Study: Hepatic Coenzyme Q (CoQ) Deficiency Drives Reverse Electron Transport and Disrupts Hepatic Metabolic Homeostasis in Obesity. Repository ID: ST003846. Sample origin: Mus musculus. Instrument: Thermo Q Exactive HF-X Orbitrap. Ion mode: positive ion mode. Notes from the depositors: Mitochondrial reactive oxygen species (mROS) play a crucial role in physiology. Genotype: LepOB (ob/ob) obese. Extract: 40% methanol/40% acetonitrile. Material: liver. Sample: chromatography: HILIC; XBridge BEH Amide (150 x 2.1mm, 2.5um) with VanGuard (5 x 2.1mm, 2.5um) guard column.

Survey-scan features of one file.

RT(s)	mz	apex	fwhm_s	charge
270	126.005	1.6e4	12	-
271	386.019	8.6e4	7	-
271	388.018	7.8e4	7	-
271	378.210	6.3e4	9	1
271	670.045	5.4e4	17	-
271	96.079	5.1e4	10	-
271	236.162	4.9e4	7	-
271	261.181	3.6e4	6	-
271	476.950	2.8e4	7	-
271	297.087	2.2e4	5	-
271	298.057	2.0e4	9	-
272	309.967	1.9e5	13	1
272	420.015	1.6e5	52	-
272	441.997	8.8e4	34	-
272	290.157	6.2e4	12	-
272	258.144	4.4e4	9	-
272	222.071	4.1e4	9	-
272	342.286	2.0e4	6	-
272	251.185	1.9e4	58	-
272	149.060	1.5e4	15	-
272	294.228	1.4e4	12	-
274	216.054	6.5e4	10	-
274	284.207	5.1e4	25	-
274	567.012	4.5e4	26	-
274	273.121	3.9e4	8	-
274	398.900	3.4e4	10	-
274	118.017	3.3e4	12	-
274	714.008	2.4e4	17	-
274	422.011	2.3e4	49	-
274	287.065	1.9e4	11	-
275	295.000	1.2e5	52	-
275	692.027	3.7e4	32	-
275	118.103	2.7e4	8	-
276	316.982	1.6e5	27	-
276	130.086	1.1e5	23	-
276	463.979	8.1e4	23	-
276	545.030	7.1e4	52	-
276	118.111	7.0e4	8	-
276	588.994	3.6e4	19	-
276	356.975	3.4e4	19	-
276	204.058	3.0e4	35	-
276	839.023	2.5e4	9	-
276	84.081	1.7e4	32	-
276	757.972	1.5e4	12	-
278	102.128	2.0e5	8	-
278	125.108	5.3e4	10	-
278	604.959	3.5e4	39	-
278	236.916	2.7e4	14	-
278	476.204	2.6e4	12	-
278	275.950	2.2e4	12	-
278	422.947	1.8e4	12	-
278	332.956	1.6e4	18	-
278	189.010	1.4e4	15	-
278	204.940	1.3e4	17	-
279	128.954	1.6e5	18	-
279	104.071	3.9e4	14	-
279	212.897	3.9e4	18	-
279	443.993	1.8e4	13	-
279	196.181	1.8e4	19	-
279	139.098	1.6e4	8	-
279	309.926	1.5e4	15	-
279	735.990	1.4e4	10	-
279	226.988	1.4e4	22	-
279	503.971	1.3e4	10	-
280	209.978	7.5e4	22	-
280	210.899	5.5e4	12	-
280	108.081	3.7e4	7	-
280	610.976	3.6e4	19	-
280	193.131	2.7e4	78	-
280	269.933	2.6e4	19	-
280	330.137	2.0e4	11	-
280	187.957	1.4e4	27	-
282	123.965	1.3e5	15	-
282	118.123	3.3e4	8	-
282	413.266	2.2e4	19	-
282	416.930	1.9e4	16	-
282	751.955	1.8e4	22	-
282	123.092	1.5e4	18	-
282	497.955	1.5e4	22	-
282	314.147	1.4e4	28	-
283	170.129	8.6e4	8	-
285	179.005	6.6e4	11	-
285	152.071	3.1e4	8	-
285	263.985	2.5e4	10	-
285	300.126	1.8e4	11	-
285	159.113	1.7e4	61	-
285	129.052	1.5e4	10	-
286	150.058	1.9e5	14	-
286	268.998	8.0e4	25	-
286	359.124	6.1e4	12	-
286	90.092	4.9e4	11	-
286	265.116	3.3e4	14	-
286	582.977	3.1e4	40	-
286	430.162	2.5e4	12	-
286	211.980	2.4e4	5	-
286	288.087	2.2e4	10	-
286	266.093	1.8e4	5	-
286	247.227	1.7e4	33	-
286	729.974	1.6e4	34	-
286	119.086	1.6e4	19	-
286	563.927	1.5e4	15	-
286	255.075	1.4e4	16	-
287	133.032	7.7e4	12	-
287	220.971	4.7e4	25	-
287	99.092	3.8e4	12	-
287	115.087	3.7e4	7	-
287	168.150	3.4e4	18	-
287	234.197	3.1e4	23	-
287	392.288	2.7e4	33	-
287	288.916	2.5e4	12	-
287	285.179	2.4e4	81	-
287	217.163	1.5e4	24	-
287	140.964	1.4e4	25	-
289	171.982	4.3e4	53	-
289	140.997	1.7e4	28	-
290	250.941	8.2e4	10	-
290	252.939	7.5e4	10	-
290	156.113	5.5e4	9	-
290	203.035	4.7e4	8	-
290	205.034	1.7e4	12	-
290	341.872	1.5e4	5	-
291	253.176	1.9e5	7	1
291	341.228	1.8e5	6	-
291	164.007	1.1e5	7	-
291	271.964	8.9e4	6	-
291	457.962	6.3e4	43	-
291	385.254	5.0e4	6	-
291	120.982	2.8e4	13	-
291	138.993	2.6e4	8	-
291	180.150	2.4e4	63	-
291	104.053	1.8e4	17	-
291	148.095	1.6e4	60	-
293	125.998	4.0e4	6	-
293	175.001	1.7e4	19	-
294	199.101	1.7e5	7	-
294	94.066	5.4e4	8	-
294	99.532	2.9e4	33	-
294	149.003	2.0e4	10	-
294	126.044	2.0e4	13	-
297	118.098	7.4e4	5	-
297	160.037	2.6e4	7	-
297	181.980	2.3e4	26	-
297	707.991	2.2e4	26	-
297	126.006	2.1e4	49	-
297	190.026	1.9e4	10	-
297	318.191	1.7e4	8	-
297	247.968	1.5e4	25	-
297	462.959	1.5e4	13	-
297	260.074	1.5e4	11	-
297	147.992	1.4e4	16	-
297	129.052	1.4e4	18	-
298	276.181	1.7e5	10	1
298	168.044	1.3e5	11	-
298	125.996	1.1e5	5	-
298	122.082	1.0e5	19	-
298	163.978	3.0e4	25	-
298	175.083	1.8e4	55	-
298	246.975	1.4e4	17	-
298	177.981	1.4e4	29	-
300	126.048	1.1e5	18	-
300	125.970	4.3e4	14	-
300	149.003	2.1e4	13	-
300	101.116	1.6e4	37	-
300	253.239	1.6e4	36	-
300	596.547	1.6e4	14	-
300	678.027	1.5e4	14	-
301	126.000	2.4e4	16	-
301	126.085	1.4e4	12	-
301	615.520	1.4e4	21	-
302	223.006	1.2e5	27	-
302	664.028	2.7e4	20	-
302	774.080	2.7e4	14	-
302	148.133	2.5e4	7	-
302	126.006	2.4e4	12	-
302	593.538	1.7e4	15	-
302	288.087	1.7e4	18	-
302	585.555	1.6e4	19	-
302	154.134	1.4e4	12	-
304	148.097	7.2e4	12	-
304	359.124	4.9e4	19	-
304	109.015	2.6e4	18	-
304	126.100	2.6e4	15	-
304	273.167	2.4e4	16	-
304	322.847	2.0e4	11	-
304	125.674	1.9e4	10	-
304	811.024	1.9e4	21	-
304	257.303	1.7e4	10	-
304	231.084	1.6e4	16	-
304	248.018	1.4e4	22	-
305	125.996	1.5e5	6	-
305	270.010	6.8e4	16	-
305	795.060	5.1e4	19	-
305	406.016	3.2e4	16	-
305	729.543	1.5e4	11	-
307	155.043	6.8e4	18	-
307	648.063	6.2e4	19	-
307	252.036	2.7e4	15	-
307	80.965	2.3e4	23	-
307	133.061	1.7e4	16	-
307	223.966	1.7e4	20	-
308	501.066	1.9e5	15	-
308	127.019	1.8e5	19	-
308	376.051	1.8e5	15	-
308	273.019	1.4e5	26	-
308	773.078	1.1e5	16	-
308	626.081	9.0e4	12	-
308	395.025	6.2e4	8	-
308	306.994	5.7e4	25	-
308	110.008	5.3e4	22	-
308	189.018	4.0e4	19	-
308	686.010	3.4e4	25	-
308	503.062	3.0e4	15	-
308	378.047	3.0e4	12	-
308	208.989	2.5e4	16	-
308	386.124	2.3e4	19	-
308	102.034	2.2e4	52	-
308	149.003	2.2e4	8	-
308	126.372	2.0e4	11	-
308	300.126	2.0e4	18	-
308	628.077	2.0e4	14	-
308	115.051	1.9e4	14	-
308	265.017	1.9e4	20	-
308	145.044	1.6e4	22	-
309	310.965	2.0e5	31	-
309	330.010	1.2e5	22	-
309	435.980	1.0e5	32	-
309	163.969	9.1e4	22	-
309	341.228	6.5e4	8	-
309	90.526	5.0e4	51	-
309	539.013	4.8e4	22	-
309	415.994	4.3e4	15	-
309	417.007	2.4e4	18	-
309	385.254	2.3e4	10	-
309	104.370	2.1e4	7	-
309	286.998	2.0e4	25	-
309	182.026	2.0e4	22	-
309	117.103	1.9e4	235	-
309	833.006	1.8e4	22	-
309	332.006	1.6e4	11	-
309	688.005	1.5e4	12	-
309	130.022	1.4e4	16	-
310	432.280	1.6e5	13	1
310	112.979	1.3e5	47	-
310	203.053	1.1e5	14	-
310	203.962	1.1e5	8	-
310	327.975	9.0e4	27	-
310	476.307	6.1e4	8	-
310	437.236	6.0e4	10	-
310	350.958	5.8e4	6	-
310	167.049	5.7e4	41	-
310	116.107	5.7e4	9	-
310	403.961	5.4e4	9	-
310	362.985	3.6e4	21	-
310	312.961	2.6e4	29	-
310	481.262	2.2e4	5	-
310	321.958	2.0e4	21	-
310	119.086	1.5e4	14	-
312	104.088	1.6e5	5	-
312	365.157	7.9e4	13	1
312	136.076	7.6e4	4	-
312	371.228	7.5e4	12	-
312	285.964	7.3e4	7	-
312	104.119	5.4e4	7	-
312	251.989	4.9e4	46	-
312	104.166	4.5e4	8	-
312	104.091	3.2e4	5	-
312	104.095	3.1e4	7	-
312	361.951	3.0e4	8	-
312	367.967	2.7e4	8	-
312	409.183	2.6e4	14	-
312	409.978	1.9e4	12	-
313	157.975	1.8e5	66	-
313	104.127	1.8e5	5	-
313	124.025	1.7e5	43	1
313	321.131	1.4e5	23	1
313	165.055	9.2e4	8	-
313	209.978	7.7e4	7	-
313	229.155	7.2e4	7	-
313	269.933	4.8e4	7	-
313	166.052	3.6e4	44	-
313	123.044	3.5e4	5	-
313	275.950	2.7e4	6	-
313	119.050	1.9e4	5	-
313	142.998	1.9e4	20	-
313	241.999	1.8e4	15	-
313	342.960	1.8e4	12	-
313	144.033	1.8e4	36	-
313	140.964	1.4e4	11	-
315	268.998	1.4e5	12	-
315	196.108	8.9e4	5	-
315	304.970	6.1e4	12	-
315	179.995	5.5e4	12	-
315	298.953	5.3e4	13	-
315	139.018	4.4e4	19	-
315	280.954	2.9e4	12	-
315	102.969	2.8e4	44	-
315	206.089	2.3e4	43	-
315	80.989	2.3e4	45	-
315	328.233	1.9e4	12	-
315	196.918	1.7e4	23	-
315	386.972	1.6e4	9	-
315	133.080	1.5e4	45	-
315	239.216	1.3e4	9	-
316	308.108	1.3e5	6	-
316	144.102	1.2e5	6	-
316	420.971	9.8e4	13	-
316	302.091	9.6e4	6	-
316	185.022	8.7e4	64	-
316	159.970	7.8e4	61	-
316	162.929	6.9e4	9	-
316	154.005	6.4e4	51	-
316	384.094	6.1e4	5	-
316	284.207	5.5e4	15	-
316	226.988	5.2e4	11	-
316	320.918	4.2e4	9	-
316	338.945	3.7e4	11	-
316	213.970	3.5e4	11	-
316	140.997	3.5e4	15	-
316	502.974	3.4e4	11	-
316	257.976	2.9e4	17	-
316	374.939	2.8e4	15	-
316	281.952	2.6e4	12	-
316	182.026	2.5e4	18	-
316	460.963	2.4e4	9	-
316	420.948	2.3e4	8	-
316	282.014	2.2e4	25	-
316	217.163	1.9e4	44	-
316	222.967	1.9e4	12	-
316	321.952	1.8e4	9	-
316	339.963	1.8e4	9	-
316	202.994	1.7e4	39	-
316	216.950	1.5e4	11	-
316	203.403	1.5e4	5	-
316	202.970	1.4e4	8	-
317	205.121	2.0e5	6	-
317	138.968	2.0e5	12	1
317	97.992	1.3e5	22	-
317	244.932	1.2e5	11	-
317	380.956	8.9e4	12	-
317	255.981	8.1e4	13	-
317	253.176	6.2e4	11	-
317	241.155	4.9e4	8	-
317	202.180	4.7e4	40	-
317	184.971	4.3e4	19	-
317	456.942	2.7e4	15	-
317	147.992	1.9e4	41	-
317	187.945	1.8e4	40	-
317	480.903	1.5e4	6	-
317	157.029	1.4e4	8	-
318	204.940	9.0e4	11	-
318	202.922	8.5e4	9	-
318	199.039	8.0e4	43	-
318	237.911	7.1e4	25	-
318	214.954	5.5e4	13	-
318	362.929	5.5e4	9	-
318	96.958	5.0e4	9	-
318	268.893	4.9e4	8	-
318	310.904	4.7e4	11	-
318	378.960	4.6e4	11	-
318	299.970	3.2e4	12	-
318	247.004	3.0e4	13	-
318	266.974	3.0e4	12	-
318	350.896	2.8e4	6	-
318	402.921	2.8e4	6	-
318	274.910	2.7e4	11	-
318	276.940	2.7e4	9	-
318	172.944	2.6e4	11	-
318	280.926	2.4e4	8	-
318	192.888	2.3e4	16	-
318	263.977	2.3e4	9	-
318	250.949	2.2e4	36	-
318	278.908	2.2e4	6	-
318	119.085	2.2e4	8	-
318	386.890	2.2e4	6	-
318	162.993	1.9e4	8	-
318	195.088	1.7e4	6	-
320	302.974	1.7e5	12	-
320	158.973	1.3e5	48	-
320	296.957	1.0e5	11	-
320	286.943	8.7e4	15	-
320	426.988	7.0e4	11	-
320	462.959	4.9e4	12	-
320	326.935	4.3e4	8	-
320	368.946	4.1e4	12	-
320	288.916	3.8e4	8	-
320	274.941	3.5e4	11	-
320	212.897	3.3e4	21	-
320	286.918	3.2e4	7	-
320	278.956	2.8e4	12	-
320	384.977	2.4e4	9	-
320	444.932	2.4e4	8	-
320	316.002	2.2e4	19	-
320	322.914	2.0e4	8	-
320	345.988	1.9e4	16	-
320	183.033	1.8e4	56	-
320	171.993	1.7e4	17	-
320	364.978	1.6e4	11	-
321	148.035	6.2e4	6	-
321	240.181	6.1e4	12	-
321	176.140	1.8e4	9	-
